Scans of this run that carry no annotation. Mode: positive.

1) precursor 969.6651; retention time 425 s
	966.569   1
	966.768   1
	967.567   1
	967.768   1
	969.670   100

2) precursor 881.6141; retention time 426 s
	319.724   1
	319.943   1
	320.162   1
	320.381   1
	877.624   1
	879.527   2
	879.703   2
	881.617   100

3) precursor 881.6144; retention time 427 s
	319.723   1
	319.942   1
	320.161   1
	320.380   1
	881.617   100

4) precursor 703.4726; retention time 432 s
	335.219   12
	351.250   5
	367.245   14
	423.272   14
	424.274   3
	447.272   21
	448.276   6
	531.367   7
	532.369   4
	543.365   58
	544.369   100
	557.381   18
	558.384   33
	603.421   3
	616.428   20
	617.427   6
	644.417   4
	685.474   4
	686.472   3

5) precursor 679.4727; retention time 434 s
	505.350   7
	507.365   100
	533.382   8
	535.360   30
	561.376   20
	591.386   5
	643.454   4
	661.465   32

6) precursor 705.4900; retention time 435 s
	531.366   7
	532.368   4
	533.381   100
	559.398   9
	561.376   29
	575.392   4
	579.386   12
	587.392   21
	588.400   3
	592.390   3
	593.393   9
	605.402   4
	617.404   5
	669.470   7
	687.481   34

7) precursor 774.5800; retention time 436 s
	671.523   11
	687.517   100
	688.520   19
	715.512   20
	716.515   5

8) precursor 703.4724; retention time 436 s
	249.110   55
	335.219   33
	365.194   15
	367.244   12
	420.284   20
	421.218   23
	423.272   17
	447.228   100
	447.271   26
	448.232   26
	477.355   19
	501.355   11
	504.378   12
	515.372   12
	531.363   37
	532.364   13
	543.365   96
	544.367   35
	545.381   21
	549.375   11
	550.380   19
	587.403   12
	603.381   18
	615.360   14
	616.432   21
	617.403   21
	685.468   28
	686.474   14

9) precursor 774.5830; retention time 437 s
	671.523   11
	687.517   100
	688.521   21
	715.512   22
	716.516   5

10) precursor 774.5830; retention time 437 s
	671.526   9
	672.520   4
	686.457   5
	686.578   4
	687.519   100
	688.520   32
	715.508   19
	716.533   11

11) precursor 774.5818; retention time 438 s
	671.524   10
	672.521   4
	687.517   100
	688.519   38
	715.508   22
	716.527   12

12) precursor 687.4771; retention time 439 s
	319.224   18
	335.219   11
	349.198   3
	369.300   4
	375.251   8
	391.244   7
	391.282   35
	392.285   6
	407.241   4
	431.277   100
	432.281   17
	543.365   29
	544.369   55
	545.380   3
	547.360   13
	557.381   17
	558.385   20
	561.376   9
	562.379   5
	573.376   13
	574.380   4
	575.419   3
	576.394   4
	587.392   18
	588.395   6
	631.453   4
	669.470   19
	670.474   16

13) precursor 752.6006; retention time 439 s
	236.149   9
	456.368   22
	457.371   32
	458.374   5
	474.379   31
	475.382   50
	476.385   9
	494.348   9
	495.351   20
	496.354   3
	512.358   14
	513.361   27
	514.364   5
	734.592   100

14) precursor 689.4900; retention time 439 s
	319.224   14
	320.227   9
	335.219   10
	336.222   7
	351.214   16
	375.250   7
	391.283   17
	392.286   20
	407.240   16
	431.277   40
	432.280   60
	433.283   7
	531.366   7
	544.369   12
	545.373   26
	547.359   9
	548.364   13
	558.386   9
	559.354   84
	561.375   14
	562.379   8
	563.391   100
	574.379   13
	577.399   7
	588.394   17
	589.403   7
	670.473   14
	671.484   37

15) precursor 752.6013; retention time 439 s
	236.149   4
	456.368   8
	457.372   14
	474.379   14
	475.382   23
	494.348   4
	495.351   7
	512.358   6
	513.362   13
	734.593   100

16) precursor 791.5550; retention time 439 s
	575.392   1
	576.396   3
	604.390   1
	647.489   1
	662.461   3
	663.465   11
	664.468   1
	686.505   1
	688.520   1
	703.506   2
	704.515   8
	705.520   1
	731.530   6
	732.504   1
	735.430   2
	773.562   1
	791.550   100

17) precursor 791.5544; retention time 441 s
	479.273   2
	511.267   2
	575.391   7
	576.395   5
	603.384   2
	647.486   9
	661.497   2
	662.460   37
	663.464   31
	673.504   2
	685.502   2
	686.504   3
	687.521   2
	688.517   1
	703.508   26
	704.513   21
	731.516   5
	732.502   4
	735.428   9
	772.545   1
	773.511   3
	773.561   2
	774.581   1
	791.549   100

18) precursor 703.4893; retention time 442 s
	421.218   2
	447.232   2
	501.355   1
	505.350   2
	515.370   6
	519.365   1
	531.365   12
	543.366   1
	547.359   1
	557.381   1
	587.391   1
	643.474   6
	685.467   1
	703.495   100

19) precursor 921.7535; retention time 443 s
	317.209   3
	319.224   19
	321.167   3
	625.517   5
	637.480   27
	639.425   6
	639.497   100
	641.425   5
	641.518   11
	921.758   70

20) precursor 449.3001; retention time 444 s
	122.092   4
	154.116   4
	171.063   8
	196.783   4
	199.093   18
	215.088   18
	243.119   9
	281.043   4
	294.008   4
	309.146   32
	324.170   8
	337.161   100
	377.194   11
	381.206   9
	388.325   10
	391.258   14
	442.042   4

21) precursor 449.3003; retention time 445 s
	133.068   4
	157.885   4
	199.094   27
	215.089   11
	243.120   5
	289.094   4
	309.146   10
	324.174   4
	337.161   100
	338.167   10
	378.205   5
	381.205   6
	391.260   26
	402.336   4
	431.325   6
	441.857   4

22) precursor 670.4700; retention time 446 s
	333.203   100
	389.230   44
	531.365   6
	613.445   5
	641.475   11
	651.459   7
	670.474   88

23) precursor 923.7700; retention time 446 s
	319.224   5
	320.227   3
	321.240   11
	603.534   4
	625.517   17
	626.520   4
	638.484   5
	639.495   39
	640.499   23
	641.510   100
	642.515   19
	643.526   19
	923.769   27

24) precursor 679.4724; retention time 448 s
	407.276   5
	464.346   4
	493.349   31
	494.353   9
	507.365   100
	508.368   78
	533.380   12
	534.384   7
	535.360   67
	536.363   56
	561.375   68
	562.379   65
	579.384   3
	591.381   4
	661.464   37
	662.468   21

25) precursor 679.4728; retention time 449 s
	367.246   3
	493.350   11
	494.354   4
	507.366   100
	508.369   74
	533.382   7
	534.386   4
	535.361   41
	536.364   32
	561.376   38
	562.380   35
	661.466   13
	662.469   9

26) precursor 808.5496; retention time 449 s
	312.118   6
	330.153   12
	346.272   26
	416.314   24
	430.330   28
	446.325   8
	448.340   6
	512.320   8
	524.321   9
	580.346   31
	581.350   4
	592.383   10
	608.378   54
	609.384   29
	610.386   8
	610.481   6
	612.497   13
	625.515   12
	626.388   20
	628.492   13
	638.388   76
	639.391   12
	749.508   10
	778.545   28
	779.548   6
	790.545   100
	791.548   27
	808.553   11

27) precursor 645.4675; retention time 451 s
	315.193   3
	331.188   11
	332.191   12
	333.203   97
	387.213   4
	388.216   5
	389.229   96
	418.269   4
	501.354   11
	502.362   6
	515.331   3
	519.365   33
	531.365   4
	557.379   3
	577.406   4
	613.444   5
	616.462   46
	617.470   8
	627.459   18
	645.469   100

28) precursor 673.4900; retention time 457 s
	319.223   1
	335.219   7
	336.222   6
	375.249   1
	376.254   1
	391.245   4
	392.248   4
	531.364   3
	532.368   11
	545.381   1
	546.384   3
	557.380   2
	558.384   10
	559.391   1
	560.367   2
	571.396   2
	572.399   10
	573.405   1
	588.394   2
	598.451   1
	615.459   1
	616.462   9
	617.465   1
	626.482   1
	654.478   8
	673.492   100

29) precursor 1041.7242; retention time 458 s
	1036.735   1
	1037.730   1
	1039.613   2
	1039.835   2
	1041.726   100

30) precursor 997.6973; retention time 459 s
	992.711   1
	993.705   1
	995.589   2
	995.800   2
	997.700   100

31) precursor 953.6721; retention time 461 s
	256.788   1
	256.928   2
	257.068   2
	257.209   1
	948.687   1
	950.579   1
	951.575   2
	951.771   2
	953.674   100

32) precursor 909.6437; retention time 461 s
	291.834   1
	292.016   1
	292.198   2
	904.664   1
	905.656   1
	907.554   2
	907.741   2
	909.648   100

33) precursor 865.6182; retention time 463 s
	338.169   1
	338.414   1
	338.659   1
	338.904   1
	339.149   1
	865.621   100

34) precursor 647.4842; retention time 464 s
	335.220   25
	391.246   12
	535.398   45
	536.402   5
	537.377   100
	538.381   12
	603.461   4

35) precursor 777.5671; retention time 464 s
	493.195   1
	493.701   1
	494.208   2
	494.716   1
	495.225   1
	775.497   1
	775.644   1
	777.570   100

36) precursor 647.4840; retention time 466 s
	225.110   6
	281.136   5
	335.219   52
	336.223   7
	391.246   50
	392.249   9
	517.387   23
	518.391   6
	519.366   100
	520.369   18
	535.397   18
	536.401   5
	537.376   53
	538.380   12
	647.492   70

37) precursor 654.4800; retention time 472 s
	317.208   100
	318.212   7
	373.235   68
	374.238   6
	654.478   25

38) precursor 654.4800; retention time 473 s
	317.209   100
	318.212   17
	373.235   62
	374.238   12
	654.479   33

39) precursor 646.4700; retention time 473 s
	333.203   93
	389.230   52
	507.363   5
	617.474   13
	627.460   6
	646.475   100

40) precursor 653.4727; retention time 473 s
	317.208   100
	373.234   64
	653.474   28

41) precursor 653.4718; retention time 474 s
	317.208   100
	373.234   68
	653.474   90

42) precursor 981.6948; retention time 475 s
	651.458   7
	653.475   16
	667.454   7
	668.456   8
	669.469   100
	670.472   16
	671.483   20
	682.436   4
	683.447   12
	684.451   5
	685.464   37
	686.469   4
	687.479   6
	701.459   20
	809.595   4
	841.579   7
	851.596   10
	853.581   7
	855.593   8
	867.594   4
	869.608   7
	871.588   4
	881.610   15
	893.609   10
	907.626   3
	921.760   3
	963.688   18
	981.690   11

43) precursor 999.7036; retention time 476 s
	669.471   10
	671.487   15
	685.466   14
	686.467   7
	687.482   19
	701.457   12
	717.454   22
	718.458   9
	757.485   24
	758.487   7
	798.602   7
	799.615   7
	827.586   13
	851.567   9
	855.592   8
	869.576   100
	870.580   37
	871.593   34
	872.595   11
	873.604   11
	881.608   12
	883.590   10
	899.617   8
	911.620   71
	912.624   40
	943.555   7
	981.698   55
	982.703   31

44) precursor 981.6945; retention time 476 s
	651.460   7
	653.475   17
	667.454   9
	668.457   10
	669.469   100
	670.472   22
	671.484   19
	682.436   7
	683.448   12
	684.450   7
	685.464   36
	687.479   5
	701.459   23
	741.490   5
	781.518   5
	809.598   5
	811.570   5
	841.579   12
	851.598   17
	852.607   7
	853.573   10
	855.592   8
	863.599   9
	869.610   11
	881.610   19
	893.610   49
	907.626   5
	963.688   56

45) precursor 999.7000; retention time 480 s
	669.473   12
	671.487   18
	685.465   14
	686.469   11
	687.482   20
	701.460   14
	717.454   27
	757.484   11
	798.600   11
	813.583   9
	825.584   10
	826.589   10
	827.591   33
	843.593   9
	851.569   12
	853.594   11
	855.594   23
	869.578   100
	870.589   11
	871.592   59
	873.604   18
	881.608   23
	883.597   12
	899.618   13
	911.618   84
	939.645   17
	943.555   13
	981.696   83

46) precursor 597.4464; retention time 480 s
	303.229   4
	317.208   100
	318.212   17
	497.360   15
	498.363   4
	579.438   4

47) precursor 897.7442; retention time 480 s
	319.225   6
	321.240   10
	577.520   4
	595.473   4
	597.489   6
	598.493   3
	599.502   17
	600.505   7
	601.518   4
	613.481   11
	614.485   5
	615.496   42
	616.500   13
	617.454   30
	618.458   18
	619.470   49
	620.474   27
	621.477   3
	640.500   6
	641.512   100
	642.516   34
	643.523   3
	897.757   15

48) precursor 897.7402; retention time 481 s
	319.225   6
	321.240   10
	577.519   4
	595.473   5
	597.488   9
	598.492   3
	599.502   17
	600.505   7
	601.517   3
	613.480   11
	614.484   4
	615.496   41
	616.499   11
	617.454   41
	618.458   21
	619.470   70
	620.474   35
	621.477   3
	640.500   6
	641.511   100
	642.515   30

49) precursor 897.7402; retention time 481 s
	319.225   7
	321.240   9
	577.521   4
	595.474   6
	597.489   11
	598.493   5
	599.502   20
	600.506   9
	601.516   4
	613.481   12
	614.485   8
	615.497   42
	616.500   14
	617.454   50
	618.458   23
	619.470   90
	620.474   41
	621.477   7
	639.497   4
	640.500   13
	641.512   100
	642.516   37
	643.524   8

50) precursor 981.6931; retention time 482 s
	651.460   7
	653.475   43
	654.478   20
	667.454   6
	668.457   6
	669.469   100
	670.473   56
	671.484   37
	672.489   11
	683.447   12
	684.450   8
	685.464   42
	686.468   20
	687.479   9
	701.459   44
	702.463   21
	725.541   8
	851.600   10
	852.600   11
	853.589   11
	854.587   10
	855.594   13
	856.598   10
	869.608   6
	881.611   7
	882.611   7
	963.686   8
	964.690   13

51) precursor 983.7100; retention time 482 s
	653.475   43
	654.479   14
	655.489   14
	669.470   27
	670.474   33
	671.486   100
	672.490   14
	673.502   9
	685.465   38
	686.469   15
	687.480   27
	701.459   14
	702.463   15
	703.475   40
	811.570   11
	829.580   20
	843.595   8
	853.583   50
	854.600   12
	855.593   20
	867.594   10
	871.622   8
	873.604   7
	883.624   11
	895.622   21
	965.702   49
	966.709   10
	983.713   14

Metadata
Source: Aspergillus sp. 3G and Phellinus noxius
Acquired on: LTQ Orbitrap Elite
Preparation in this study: Coculture extract analysed by LC-MS/MS on an LTQ Orbitrap Elite in positive mode.
Sample: strain: 3G; treatment: co-culture with Phellinus noxius; method: positive mode, LTQ Orbitrap Elite
Study: Aspergillus 3G cocultured with Phellinus noxius
Keywords: Aspergillus, Phellinus, fellutamides
